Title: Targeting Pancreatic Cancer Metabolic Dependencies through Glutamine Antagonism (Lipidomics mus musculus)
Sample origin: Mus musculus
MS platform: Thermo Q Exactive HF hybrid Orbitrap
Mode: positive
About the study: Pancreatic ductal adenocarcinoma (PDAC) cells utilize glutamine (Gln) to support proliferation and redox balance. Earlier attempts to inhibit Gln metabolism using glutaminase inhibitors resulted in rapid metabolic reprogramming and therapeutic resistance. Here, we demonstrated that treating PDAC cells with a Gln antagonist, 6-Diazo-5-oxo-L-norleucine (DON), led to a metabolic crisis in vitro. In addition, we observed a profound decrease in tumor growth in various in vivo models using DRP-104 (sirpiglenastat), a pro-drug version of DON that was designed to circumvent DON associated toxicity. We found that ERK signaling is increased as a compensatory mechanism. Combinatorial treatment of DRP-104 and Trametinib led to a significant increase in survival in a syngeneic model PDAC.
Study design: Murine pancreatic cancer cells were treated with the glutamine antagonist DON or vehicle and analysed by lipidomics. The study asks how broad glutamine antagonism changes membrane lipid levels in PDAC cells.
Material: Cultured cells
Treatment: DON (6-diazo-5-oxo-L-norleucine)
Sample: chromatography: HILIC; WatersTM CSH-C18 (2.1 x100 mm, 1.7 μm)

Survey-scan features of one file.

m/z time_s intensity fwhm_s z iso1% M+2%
724.5158 895 2.4e4 41 - - -
639.6123 895 2.3e4 17 - - -
435.2950 895 1.4e4 13 - - -
746.6058 897 1.1e5 6 1 44 -
831.6950 897 5.6e4 4 - - -
906.6278 897 4.8e4 8 - - -
668.6187 897 3.0e4 13 1 60 -
592.5660 897 2.8e4 8 - - -
722.5258 897 1.3e4 17 - - -
594.2433 897 1.3e4 16 - - -
778.5718 898 9.5e4 5 - - -
803.6593 898 6.1e4 4 - - -
820.6192 898 5.8e4 6 1 47 -
740.5561 898 5.5e4 5 - - -
642.5453 898 5.3e4 4 - - -
800.5540 898 4.3e4 5 1 49 -
647.5007 898 4.1e4 5 - - -
744.5903 898 4.0e4 14 1 55 -
783.6536 898 3.9e4 11 - - -
385.2733 898 2.6e4 12 - - -
768.5888 898 2.3e4 8 1 43 -
614.4816 898 1.5e4 26 - - -
399.2503 898 1.3e4 8 - - -
782.6058 899 1.3e5 5 - - -
828.6470 899 1.1e5 6 1 44 -
795.6344 899 7.7e4 5 - - -
804.5885 899 5.8e4 5 - - -
879.5807 899 5.0e4 6 1 62 -
866.6632 899 3.0e4 10 - - -
826.5700 899 3.0e4 10 - - -
539.5036 899 2.9e4 8 - - -
561.4852 899 2.6e4 5 - - -
852.5618 899 1.9e4 5 - - -
983.2570 899 1.7e4 8 - - -
440.1265 899 1.5e4 16 - - -
599.4607 899 1.5e4 16 - - -
780.5896 900 1.6e5 5 1 51 -
572.5246 900 4.9e4 5 - - -
802.5726 900 4.2e4 5 - - -
824.6131 900 2.9e4 14 1 73 -
537.4877 900 2.2e4 7 - - -
668.5612 900 1.7e4 5 - - -
430.4333 900 1.4e4 28 - - -
570.5470 902 1.2e5 4 - - -
825.6838 902 4.8e4 5 - - -
577.4801 902 4.5e4 5 - - -
855.5804 903 8.5e4 7 1 41 -
662.5719 903 8.4e4 7 - - -
679.4312 903 7.0e4 12 1 45 -
626.5140 903 5.0e4 8 - - -
563.5032 903 3.4e4 7 - - -
648.6039 903 2.6e4 13 - - -
639.5667 903 2.2e4 5 - - -
737.4844 903 2.1e4 14 - - -
351.2501 903 1.7e4 12 - - -
371.1622 903 1.6e4 30 - - -
560.9493 903 1.5e4 26 - - -
593.9420 903 1.4e4 14 - - -
603.4959 905 1.1e5 7 1 42 -
666.6869 905 9.1e4 7 1 41 -
590.5492 905 2.8e4 12 - - -
414.2691 905 1.7e4 30 - - -
556.5297 905 1.7e4 26 - - -
766.5338 905 1.4e4 17 - - -
511.4721 905 1.4e4 14 - - -
624.6397 905 1.4e4 12 - - -
471.4769 905 1.4e4 18 - - -
685.5875 906 1.5e5 4 1 46 -
822.6340 906 1.3e5 14 1 53 -
587.5482 906 9.4e4 8 1 39 -
652.6714 906 9.0e4 8 1 53 -
854.5771 906 6.5e4 8 - - -
966.5733 906 4.3e4 7 1 52 -
832.6900 906 4.2e4 8 1 73 -
812.5924 906 4.2e4 8 - - -
665.4901 906 3.7e4 4 - - -
907.6118 906 3.1e4 9 - - -
812.6524 906 3.1e4 7 - - -
939.5546 906 3.1e4 8 1 90 -
878.6217 906 3.0e4 8 - - -
806.6456 906 2.6e4 15 - - -
784.6657 906 2.0e4 10 - - -
638.6557 906 2.0e4 9 - - -
460.4719 906 1.8e4 33 - - -
670.5768 907 1.7e5 5 1 48 -
624.5560 907 1.6e5 7 1 42 -
782.6047 907 1.5e5 5 1 54 -
675.5323 907 1.3e5 5 1 47 -
824.6529 907 1.0e5 5 1 55 -
629.5112 907 9.8e4 5 1 29 -
711.6032 907 8.7e4 5 1 39 -
653.5500 907 8.6e4 5 - - -
850.6703 907 8.2e4 9 1 52 -
665.5825 907 2.6e4 11 - - -
596.5914 907 2.3e4 37 - - -
651.2105 907 1.4e4 20 - - -
408.3103 907 1.3e4 9 - - -
1262.3710 908 1.1e5 5 1 85 65
1221.3447 908 1.1e5 5 1 102 69
1220.3441 908 8.7e4 5 - - -
1261.3705 908 7.8e4 4 - - -
589.4463 908 2.2e4 54 - - -
357.1465 908 1.7e4 29 - - -
385.2257 908 1.7e4 26 - - -
587.5006 908 1.3e4 8 - - -
778.5716 910 5.8e4 7 - - -
599.5005 910 4.7e4 5 - - -
577.5184 910 3.5e4 7 - - -
800.5537 910 2.9e4 5 1 63 -
627.4922 910 1.5e4 12 - - -
565.5188 910 1.4e4 9 - - -
801.6828 911 9.5e4 4 - - -
819.6516 911 4.0e4 10 - - -
760.5846 911 3.3e4 7 - - -
840.6321 911 2.2e4 13 - - -
594.5452 911 2.1e4 12 - - -
728.6025 911 1.7e4 10 - - -
826.6673 912 1.8e5 7 1 44 -
774.5377 912 1.5e5 7 1 47 -
972.7333 912 1.2e5 5 - - -
618.5452 912 7.5e4 5 - - -
994.7154 912 6.8e4 5 - - -
639.6396 912 6.7e4 8 - - -
780.5877 912 6.4e4 21 1 56 -
361.2730 912 6.4e4 13 - - -
859.5153 912 5.2e4 5 - - -
531.4402 912 5.0e4 99 - - -
589.4935 912 2.4e4 39 - - -
848.6498 912 2.4e4 7 - - -
736.6106 912 2.3e4 13 - - -
586.4649 912 2.2e4 36 - - -
407.2100 912 1.7e4 45 - - -
636.5557 914 1.4e5 6 1 45 -
641.5112 914 1.0e5 7 - - -
802.5700 914 2.4e4 16 - - -
828.2988 915 1.5e5 9 1 76 51
893.6240 915 1.2e5 6 - - -
762.6360 915 8.8e4 9 1 41 -
1005.6207 915 6.2e4 5 - - -
978.6013 915 5.4e4 9 - - -
415.0359 915 4.6e4 7 - - -
914.6259 915 4.4e4 9 - - -
814.2837 915 4.0e4 10 - - -
815.2841 915 3.8e4 12 - - -
356.0687 915 2.2e4 21 - - -
503.1072 915 2.0e4 27 - - -
816.5877 915 1.9e4 26 - - -
521.1180 915 1.8e4 142 - - -
366.2633 915 1.7e4 20 - - -
743.2819 915 1.4e4 10 - - -
677.5685 917 1.5e5 8 1 46 -
851.6386 917 1.4e5 8 1 52 -
672.6129 917 8.7e4 6 - - -
917.6686 917 8.5e4 8 - - -
864.6442 917 7.8e4 8 - - -
786.6360 917 4.7e4 6 - - -
637.5758 917 4.6e4 6 - - -
713.6398 917 4.5e4 10 - - -
933.6317 917 3.6e4 9 - - -
911.6508 917 3.5e4 9 1 78 -
936.6163 917 2.9e4 9 - - -
787.2524 917 1.7e4 6 - - -
590.5331 918 1.9e5 12 1 22 -
838.6286 918 1.2e5 9 1 47 -
822.6572 918 1.1e5 5 1 49 -
865.6478 918 8.3e4 6 - - -
529.4613 918 7.9e4 48 1 43 -
419.3513 918 7.3e4 16 - - -
776.5541 918 5.7e4 8 1 52 -
531.4768 918 3.6e4 12 - - -
420.3544 918 3.6e4 12 - - -
635.5356 918 2.8e4 10 - - -
888.6098 918 2.2e4 6 - - -
405.2454 918 2.1e4 55 - - -
533.4137 918 1.5e4 19 - - -
712.2337 918 1.4e4 30 - - -
475.4141 920 1.7e5 13 1 38 -
839.6987 920 1.4e5 7 1 52 -
661.5874 920 9.7e4 4 - - -
868.6126 920 4.7e4 6 - - -
979.6043 920 4.7e4 10 - - -
387.2887 920 4.7e4 10 - - -
923.6060 920 4.7e4 8 - - -
474.2676 920 2.8e4 32 - - -
729.4971 920 2.5e4 63 - - -
650.5716 920 2.5e4 10 - - -
569.4325 920 2.2e4 6 - - -
473.3985 920 1.7e4 13 - - -
672.5923 921 1.3e5 5 - - -
570.5451 921 1.2e5 11 1 38 -
611.5717 921 1.2e5 7 - - -
655.5654 921 9.1e4 5 - - -
677.5478 921 8.6e4 5 - - -
868.6781 921 7.4e4 7 1 63 -
611.5399 921 5.7e4 5 - - -
861.6808 921 3.5e4 5 - - -
399.2503 921 1.8e4 98 - - -
360.3619 921 1.6e4 54 - - -
788.6521 922 1.5e5 7 1 48 15
627.5664 922 8.2e4 7 - - -
